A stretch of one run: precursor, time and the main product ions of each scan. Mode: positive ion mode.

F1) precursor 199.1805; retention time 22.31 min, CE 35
mz_values: [74.0282, 100.1395, 117.0826, 121.0833, 127.0040, 153.0755, 158.0523, 181.1544]
intensity_values: [94, 37, 9, 3, 3, 5, 100, 27]

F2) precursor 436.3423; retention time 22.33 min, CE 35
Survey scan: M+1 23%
mz_values: [355.0500, 390.4565, 391.1475]
intensity_values: [3, 19, 100]

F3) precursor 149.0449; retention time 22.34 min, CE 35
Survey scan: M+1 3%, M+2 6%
mz_values: [121.1219, 131.0725, 133.0660]
intensity_values: [4, 3, 100]

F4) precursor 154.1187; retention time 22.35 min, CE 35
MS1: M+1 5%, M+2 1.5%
mz_values: [70.0917, 91.0789, 95.0518, 109.9281, 113.0900, 114.0098, 126.1009, 132.9755, 133.8371, 135.9452]
intensity_values: [15, 14, 13, 84, 100, 10, 34, 19, 63, 25]

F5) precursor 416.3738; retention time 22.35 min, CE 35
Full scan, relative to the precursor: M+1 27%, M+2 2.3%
mz_values: [258.1024, 329.2749, 353.3570, 356.1033, 363.0854, 370.0839, 371.1150, 374.7583, 397.9478, 399.0311]
intensity_values: [6, 4, 12, 6, 6, 13, 100, 9, 16, 11]

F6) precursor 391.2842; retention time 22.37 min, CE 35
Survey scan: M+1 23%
mz_values: [149.0224, 150.1353, 167.1065, 259.8812, 278.9609, 280.0782, 327.0151, 345.0720]
intensity_values: [100, 4, 22, 5, 35, 4, 8, 3]

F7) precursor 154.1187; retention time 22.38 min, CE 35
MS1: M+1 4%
mz_values: [93.0430, 96.0703, 110.1021, 111.0847, 112.0502, 112.9416, 113.8592, 130.8315, 142.0676, 142.9709]
intensity_values: [9, 14, 84, 11, 26, 100, 22, 11, 27, 10]

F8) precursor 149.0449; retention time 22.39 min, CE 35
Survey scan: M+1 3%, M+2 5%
mz_values: [107.1068, 121.0940, 133.0370]
intensity_values: [3, 5, 100]

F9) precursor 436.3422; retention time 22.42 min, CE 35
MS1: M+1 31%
mz_values: [390.8777]
intensity_values: [100]

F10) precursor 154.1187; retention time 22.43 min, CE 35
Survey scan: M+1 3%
mz_values: [71.0286, 90.9548, 109.9678, 111.9991, 113.0292, 126.0453, 130.8868, 136.0172, 136.9454, 142.1372]
intensity_values: [31, 26, 77, 35, 100, 57, 11, 45, 20, 56]

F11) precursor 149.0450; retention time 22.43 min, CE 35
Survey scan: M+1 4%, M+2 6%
mz_values: [133.0106]
intensity_values: [100]

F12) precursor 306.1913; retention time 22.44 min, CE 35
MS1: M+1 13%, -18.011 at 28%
mz_values: [97.0444, 143.0909, 233.1675, 243.1767, 260.0665, 260.9966, 264.9520, 282.9170, 288.0120, 289.0244]
intensity_values: [7, 11, 9, 15, 17, 16, 100, 11, 48, 31]

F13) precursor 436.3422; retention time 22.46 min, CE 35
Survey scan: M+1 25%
mz_values: [372.8710, 390.3742, 391.1185]
intensity_values: [5, 13, 100]

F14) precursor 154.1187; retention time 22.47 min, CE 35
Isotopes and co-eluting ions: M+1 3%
mz_values: [71.0913, 108.9754, 110.0092, 113.0248, 114.0421, 124.9283, 126.1580, 134.1156, 137.1316, 145.1912]
intensity_values: [37, 15, 100, 84, 15, 11, 25, 16, 15, 26]

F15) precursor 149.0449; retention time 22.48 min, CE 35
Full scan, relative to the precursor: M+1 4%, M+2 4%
mz_values: [121.1251, 132.9605]
intensity_values: [5, 100]

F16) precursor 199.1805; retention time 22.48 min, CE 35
mz_values: [100.1027, 117.0888, 126.9943, 158.0290, 181.2022]
intensity_values: [26, 7, 4, 100, 18]

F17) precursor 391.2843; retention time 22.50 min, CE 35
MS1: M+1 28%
mz_values: [149.0957, 150.0968, 167.0526, 278.9972, 280.1295, 326.8701, 345.0598, 347.1464, 373.2687]
intensity_values: [100, 4, 22, 36, 3, 5, 5, 5, 3]

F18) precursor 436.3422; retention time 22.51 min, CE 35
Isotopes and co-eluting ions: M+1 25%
mz_values: [372.9834, 390.4555, 391.1231]
intensity_values: [4, 6, 100]

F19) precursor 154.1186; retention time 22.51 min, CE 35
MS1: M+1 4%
mz_values: [71.0760, 91.0763, 91.9544, 96.0921, 109.8917, 113.0344, 113.9042, 126.0739, 134.0363, 148.8792]
intensity_values: [8, 15, 11, 20, 100, 73, 21, 21, 38, 17]

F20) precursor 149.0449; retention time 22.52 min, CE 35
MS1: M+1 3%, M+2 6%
mz_values: [121.1477, 133.0943]
intensity_values: [6, 100]

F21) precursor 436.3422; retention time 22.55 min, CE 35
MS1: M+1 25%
mz_values: [390.3350, 391.1407]
intensity_values: [13, 100]

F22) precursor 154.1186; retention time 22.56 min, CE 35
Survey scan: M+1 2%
mz_values: [71.0668, 91.0022, 92.0273, 96.0289, 98.0896, 109.9729, 113.1237, 134.0943, 137.1518, 142.1507]
intensity_values: [20, 33, 14, 12, 10, 86, 100, 16, 25, 37]

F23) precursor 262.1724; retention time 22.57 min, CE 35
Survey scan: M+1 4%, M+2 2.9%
mz_values: [153.9777, 216.0957, 217.1106, 218.0336, 221.0080, 238.8667, 244.1774, 245.0052, 245.8602, 246.9699]
intensity_values: [12, 33, 17, 28, 75, 12, 27, 100, 16, 58]

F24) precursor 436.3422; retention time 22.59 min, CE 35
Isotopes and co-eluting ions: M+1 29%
mz_values: [390.9695]
intensity_values: [100]

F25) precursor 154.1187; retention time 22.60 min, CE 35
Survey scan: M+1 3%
mz_values: [70.9204, 91.1236, 93.9958, 110.0582, 111.0657, 113.0846, 114.0112, 124.8770, 126.1051, 136.1455]
intensity_values: [24, 10, 13, 90, 9, 100, 13, 9, 12, 30]

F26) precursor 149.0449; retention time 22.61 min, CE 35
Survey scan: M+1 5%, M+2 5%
mz_values: [121.1413, 131.1000, 132.9902]
intensity_values: [5, 5, 100]

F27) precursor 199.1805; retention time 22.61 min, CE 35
mz_values: [74.0428, 100.0638, 117.0304, 158.0328, 181.1854]
intensity_values: [75, 24, 7, 100, 17]

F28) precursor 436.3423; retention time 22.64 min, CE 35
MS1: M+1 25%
mz_values: [390.9488]
intensity_values: [100]

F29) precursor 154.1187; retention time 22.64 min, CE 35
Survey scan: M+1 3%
mz_values: [71.0586, 91.0485, 94.1163, 95.1070, 110.0147, 112.1006, 112.9827, 114.0078, 125.8789, 131.0098]
intensity_values: [8, 9, 11, 9, 60, 23, 100, 11, 10, 8]

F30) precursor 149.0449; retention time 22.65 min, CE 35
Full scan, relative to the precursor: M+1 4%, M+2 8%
mz_values: [121.0509, 133.0597]
intensity_values: [7, 100]

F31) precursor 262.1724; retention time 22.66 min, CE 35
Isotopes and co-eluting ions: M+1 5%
mz_values: [116.0977, 154.1729, 198.9885, 217.1203, 220.9951, 234.1712, 244.0419, 245.0367, 245.9907, 247.1307]
intensity_values: [16, 15, 20, 27, 100, 15, 62, 68, 58, 30]

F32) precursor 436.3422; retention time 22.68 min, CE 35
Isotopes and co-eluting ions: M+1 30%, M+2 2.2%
mz_values: [355.0666, 391.0213]
intensity_values: [4, 100]

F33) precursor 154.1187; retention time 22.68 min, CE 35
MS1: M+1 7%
mz_values: [91.0082, 94.0842, 108.0765, 110.0297, 113.0036, 126.0468, 127.0509, 134.1731, 136.0031, 136.8466]
intensity_values: [24, 19, 11, 84, 100, 51, 9, 9, 80, 36]

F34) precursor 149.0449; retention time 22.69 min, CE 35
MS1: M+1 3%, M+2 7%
mz_values: [107.1443, 121.0232, 132.9946]
intensity_values: [3, 5, 100]

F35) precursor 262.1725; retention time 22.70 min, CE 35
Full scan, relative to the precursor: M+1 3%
mz_values: [154.0632, 203.2565, 215.8203, 216.8755, 218.1885, 220.9810, 244.0919, 244.9716, 245.9263, 247.2104]
intensity_values: [29, 42, 33, 28, 29, 96, 100, 87, 32, 91]

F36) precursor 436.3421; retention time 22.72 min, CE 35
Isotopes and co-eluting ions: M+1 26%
mz_values: [390.9647]
intensity_values: [100]

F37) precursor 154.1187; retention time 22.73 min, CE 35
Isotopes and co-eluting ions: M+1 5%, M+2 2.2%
mz_values: [69.0085, 109.0898, 109.9503, 110.8884, 112.0658, 113.1523, 114.0103, 126.0090, 134.0207, 143.0956]
intensity_values: [11, 22, 100, 15, 29, 95, 14, 45, 33, 14]

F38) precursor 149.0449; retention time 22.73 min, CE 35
mz_values: [121.1216, 131.0760, 133.0341]
intensity_values: [4, 4, 100]

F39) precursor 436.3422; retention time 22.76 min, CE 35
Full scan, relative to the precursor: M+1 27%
mz_values: [355.2372, 390.3981, 391.0255]
intensity_values: [3, 12, 100]

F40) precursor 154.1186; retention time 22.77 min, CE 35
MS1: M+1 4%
mz_values: [69.9808, 91.0827, 91.9816, 109.9682, 112.0924, 113.0676, 114.0613, 126.0704, 133.9666, 136.0361]
intensity_values: [9, 23, 17, 100, 19, 77, 14, 15, 41, 45]

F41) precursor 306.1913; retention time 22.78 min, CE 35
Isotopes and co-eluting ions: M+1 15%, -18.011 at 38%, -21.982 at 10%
mz_values: [143.0885, 228.1616, 242.8315, 260.0758, 261.1027, 265.1065, 270.0871, 282.7991, 288.1762, 289.0811]
intensity_values: [31, 15, 79, 31, 61, 86, 13, 70, 100, 21]

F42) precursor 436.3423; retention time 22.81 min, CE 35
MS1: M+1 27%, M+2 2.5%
mz_values: [373.2447, 390.9431]
intensity_values: [3, 100]

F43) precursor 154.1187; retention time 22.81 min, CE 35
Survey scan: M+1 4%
mz_values: [91.1167, 95.0772, 110.0052, 112.0303, 112.9951, 114.0073, 126.0946, 134.1676, 136.1812, 137.0892]
intensity_values: [23, 14, 100, 36, 81, 11, 31, 12, 28, 18]

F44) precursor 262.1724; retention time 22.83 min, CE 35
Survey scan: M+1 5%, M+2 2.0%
mz_values: [167.1859, 198.9727, 202.1524, 203.0937, 217.1099, 221.0294, 234.2719, 244.0925, 245.1377, 247.0600]
intensity_values: [11, 18, 12, 20, 16, 100, 9, 41, 68, 61]

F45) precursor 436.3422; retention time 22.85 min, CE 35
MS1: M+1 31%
mz_values: [373.0504, 390.2921, 390.9761]
intensity_values: [3, 6, 100]

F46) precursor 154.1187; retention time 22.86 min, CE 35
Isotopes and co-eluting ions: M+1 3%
mz_values: [72.0972, 94.9330, 97.9247, 105.1052, 110.0215, 113.0239, 113.9564, 126.1241, 137.1651, 143.1362]
intensity_values: [11, 7, 10, 10, 68, 100, 12, 23, 9, 8]

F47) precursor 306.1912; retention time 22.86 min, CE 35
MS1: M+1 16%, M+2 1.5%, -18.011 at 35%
mz_values: [115.1287, 225.1673, 243.0490, 260.3253, 261.2509, 264.1891, 265.1784, 270.3307, 283.0103, 287.8961]
intensity_values: [22, 20, 66, 43, 42, 20, 100, 19, 33, 59]

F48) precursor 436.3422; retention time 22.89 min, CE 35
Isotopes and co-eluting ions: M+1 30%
mz_values: [372.9466, 390.2268, 391.0140]
intensity_values: [4, 7, 100]

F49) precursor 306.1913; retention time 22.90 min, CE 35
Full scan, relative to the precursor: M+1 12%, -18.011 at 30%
mz_values: [115.1393, 143.1176, 187.0483, 242.8085, 260.0552, 261.1057, 264.9911, 282.9222, 288.0933, 289.0585]
intensity_values: [7, 8, 7, 50, 19, 11, 100, 26, 52, 15]

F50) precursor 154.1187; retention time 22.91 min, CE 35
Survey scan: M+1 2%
mz_values: [69.0115, 90.9803, 97.9167, 109.9400, 113.0731, 126.1659, 133.0076, 133.8471, 136.0395, 142.0680]
intensity_values: [9, 15, 12, 83, 100, 26, 34, 12, 20, 30]

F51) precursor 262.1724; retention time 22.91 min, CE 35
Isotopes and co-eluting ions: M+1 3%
mz_values: [153.9997, 189.1078, 198.8970, 206.1084, 217.1474, 220.9739, 226.7706, 244.1393, 245.1173, 248.7646]
intensity_values: [21, 17, 24, 22, 27, 100, 45, 75, 85, 21]

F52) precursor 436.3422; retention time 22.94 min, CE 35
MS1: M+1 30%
mz_values: [355.2043, 390.3417, 390.9819, 418.3990]
intensity_values: [5, 8, 100, 3]

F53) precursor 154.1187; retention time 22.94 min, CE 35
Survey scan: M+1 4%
mz_values: [91.0420, 91.8780, 110.0056, 111.9481, 112.9502, 114.0647, 126.0528, 132.9906, 136.0777, 151.8360]
intensity_values: [36, 17, 100, 30, 85, 21, 45, 28, 29, 20]

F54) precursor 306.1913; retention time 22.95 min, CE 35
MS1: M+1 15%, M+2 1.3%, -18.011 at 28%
mz_values: [115.1247, 165.1710, 225.2226, 241.8999, 243.0306, 260.1065, 261.1612, 265.0513, 283.1740, 288.0928]
intensity_values: [12, 11, 18, 13, 84, 28, 46, 100, 34, 64]

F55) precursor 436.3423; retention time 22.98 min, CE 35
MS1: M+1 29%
mz_values: [373.2199, 390.9935]
intensity_values: [4, 100]

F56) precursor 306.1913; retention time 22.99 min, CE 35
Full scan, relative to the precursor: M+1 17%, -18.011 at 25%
mz_values: [125.0628, 165.1988, 215.1553, 242.9378, 259.8956, 261.1207, 265.1083, 283.0308, 288.1989, 289.1871]
intensity_values: [21, 20, 12, 63, 16, 30, 100, 17, 75, 16]

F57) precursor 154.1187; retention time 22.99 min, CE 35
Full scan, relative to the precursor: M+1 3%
mz_values: [68.9138, 90.9332, 106.0480, 109.9143, 110.9865, 113.1101, 113.9945, 126.1096, 134.1152, 136.0018]
intensity_values: [11, 43, 16, 100, 11, 68, 16, 32, 16, 38]

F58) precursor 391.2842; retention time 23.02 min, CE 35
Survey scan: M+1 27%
mz_values: [149.0396, 150.1218, 167.0717, 260.2570, 260.8857, 278.9601, 309.0117, 327.3147, 344.8762, 347.0245]
intensity_values: [100, 5, 22, 14, 6, 40, 7, 6, 6, 5]

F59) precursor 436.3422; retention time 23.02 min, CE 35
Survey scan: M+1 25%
mz_values: [354.8608, 390.3432, 391.1128]
intensity_values: [3, 21, 100]

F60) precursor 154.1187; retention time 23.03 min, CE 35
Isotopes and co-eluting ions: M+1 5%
mz_values: [69.0299, 96.0408, 108.0781, 109.9862, 112.0048, 112.9754, 125.9988, 136.0743, 137.0168, 142.1774]
intensity_values: [8, 12, 10, 100, 11, 84, 23, 23, 9, 19]

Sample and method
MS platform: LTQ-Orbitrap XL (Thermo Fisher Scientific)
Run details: blank injection
Project: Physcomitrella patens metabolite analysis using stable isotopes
